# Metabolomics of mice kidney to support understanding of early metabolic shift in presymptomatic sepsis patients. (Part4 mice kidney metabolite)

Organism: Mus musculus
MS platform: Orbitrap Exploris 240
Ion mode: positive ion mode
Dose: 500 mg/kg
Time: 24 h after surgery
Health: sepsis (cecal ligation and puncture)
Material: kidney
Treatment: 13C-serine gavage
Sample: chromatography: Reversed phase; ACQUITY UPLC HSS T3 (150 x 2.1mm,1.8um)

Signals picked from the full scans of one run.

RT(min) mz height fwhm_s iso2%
5.62 288.192 3.0e6 3 -
5.62 509.306 2.3e6 3 -
5.62 421.764 1.5e6 3 -
5.62 608.320 1.5e6 3 -
5.62 417.246 8.6e5 3 -
5.62 322.681 7.1e5 3 -
5.62 213.160 6.9e5 3 -
5.62 434.224 6.3e5 5 -
5.62 402.214 6.1e5 3 -
5.62 310.174 5.3e5 3 -
5.62 456.207 4.6e5 3 -
5.62 300.217 4.1e5 3 -
5.63 440.212 1.4e6 3 -
5.63 631.792 1.2e6 3 -
5.63 282.142 5.7e5 7 -
5.63 345.225 4.7e5 3 -
5.63 451.266 4.2e5 2 -
5.63 565.820 3.9e5 3 -
5.64 485.359 2.9e6 3 -
5.64 283.129 2.4e6 3 -
5.64 318.166 1.1e6 3 -
5.64 132.102 1.1e6 7 -
5.64 409.245 9.2e5 3 -
5.64 512.290 7.5e5 3 -
5.64 242.150 7.4e5 3 -
5.64 496.257 7.4e5 3 -
5.64 157.133 7.2e5 3 -
5.64 225.121 6.0e5 3 -
5.64 423.260 5.6e5 3 -
5.64 671.863 5.0e5 3 -
5.64 522.302 4.2e5 2 -
5.65 344.685 3.1e6 3 -
5.65 399.266 2.3e6 3 -
5.65 290.171 1.7e6 3 -
5.65 316.212 1.3e6 3 -
5.65 688.363 1.2e6 3 -
5.65 385.735 9.5e5 3 -
5.65 221.092 9.3e5 7 -
5.65 384.685 8.3e5 3 -
5.65 489.257 5.9e5 3 -
5.65 312.153 5.7e5 3 -
5.65 334.197 5.5e5 3 -
5.65 340.198 5.1e5 3 -
5.65 381.711 4.4e5 3 -
5.65 533.772 4.4e5 3 -
5.65 459.293 3.9e5 5 -
5.65 460.259 3.9e5 3 -
5.66 275.100 2.4e6 3 -
5.66 302.196 2.1e6 3 -
5.66 505.230 2.0e6 3 -
5.66 136.076 1.7e6 3 -
5.66 320.182 1.1e6 3 -
5.66 427.248 8.1e5 3 -
5.66 446.273 5.9e5 3 -
5.66 342.164 5.7e5 3 -
5.66 416.214 5.3e5 3 -
5.66 633.377 5.1e5 3 -
5.66 236.092 4.8e5 3 -
5.66 332.182 4.6e5 4 -
5.66 619.291 4.0e5 3 -
5.67 499.317 1.0e6 3 -
5.67 637.821 7.0e5 3 -
5.67 692.044 6.5e5 3 -
5.68 409.207 1.6e6 3 -
5.68 334.186 1.1e6 3 -
5.68 549.781 1.0e6 3 -
5.68 89.060 9.8e5 4 -
5.68 133.086 9.3e5 3 -
5.68 319.140 8.1e5 3 -
5.68 317.210 7.7e5 3 -
5.68 475.312 7.5e5 3 -
5.68 303.132 6.3e5 3 -
5.68 217.105 6.3e5 3 -
5.68 430.278 5.6e5 3 -
5.68 329.718 5.3e5 3 -
5.68 461.236 5.3e5 3 -
5.68 345.213 4.5e5 3 -
5.68 565.310 4.3e5 3 -
5.69 292.133 1.8e6 3 -
5.69 241.116 1.8e6 3 -
5.69 356.758 1.8e6 3 -
5.69 401.287 1.6e6 3 -
5.69 189.123 1.3e6 3 -
5.69 317.182 8.2e5 3 -
5.69 346.137 7.9e5 3 -
5.69 274.176 7.8e5 3 -
5.69 706.352 6.6e5 3 -
5.69 173.128 6.6e5 3 -
5.69 501.315 6.5e5 3 -
5.69 201.123 6.4e5 6 -
5.69 523.257 6.1e5 3 -
5.69 382.245 5.9e5 3 -
5.69 494.520 5.4e5 3 -
5.69 389.250 5.4e5 5 -
5.69 143.118 5.3e5 3 -
5.69 558.361 4.9e5 3 -
5.69 354.166 4.3e5 3 -
5.71 418.907 2.8e6 3 -
5.71 377.203 2.5e6 3 13
5.71 627.857 2.5e6 3 -
